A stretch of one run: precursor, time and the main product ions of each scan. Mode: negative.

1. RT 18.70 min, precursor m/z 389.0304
141.017:100 59.013:89 143.021:58 142.020:21 61.018:18 60.017:9 225.050:2

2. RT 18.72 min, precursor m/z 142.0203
60.017:100 59.013:99

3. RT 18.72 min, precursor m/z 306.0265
59.013:100 141.017:38 142.020:36 60.017:34

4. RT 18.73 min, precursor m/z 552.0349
141.017:100 142.020:39 59.013:28 60.017:4

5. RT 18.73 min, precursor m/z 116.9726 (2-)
59.013:100 116.973:11 73.029:6

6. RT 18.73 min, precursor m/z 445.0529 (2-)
116.973:100 78.959:21 141.017:14 59.013:7 158.926:3 201.968:3 96.970:3 272.957:2

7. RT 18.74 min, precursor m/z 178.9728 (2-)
96.970:100 78.959:23 96.922:4

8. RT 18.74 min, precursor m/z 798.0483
141.017:100 142.020:26 59.013:15 223.020:7 224.024:3

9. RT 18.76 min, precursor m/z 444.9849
116.973:100 78.959:20 141.017:13 59.013:7 96.970:3 158.926:3 201.968:3 272.957:2

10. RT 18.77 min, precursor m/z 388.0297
141.017:100 59.013:81 142.020:66 60.017:20

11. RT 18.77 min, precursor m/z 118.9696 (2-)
76.970:100 59.013:51 91.633:29 94.980:18 101.007:7 137.028:5 78.959:5 99.270:4 117.002:4 115.676:4

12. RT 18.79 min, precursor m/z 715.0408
141.017:100 59.013:15 223.020:6

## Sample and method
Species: Mus musculus
Instrument: Thermo Exactive Plus Orbitrap
This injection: time: 9 h; material: bone marrow-derived macrophages; method: HILIC, negative mode; treatment: medium control (no LPS, complete medium); genotype: wild type; chromatography: HILIC; XBridge BEH Amide (150 x 2.1mm, 2.5um)
Title: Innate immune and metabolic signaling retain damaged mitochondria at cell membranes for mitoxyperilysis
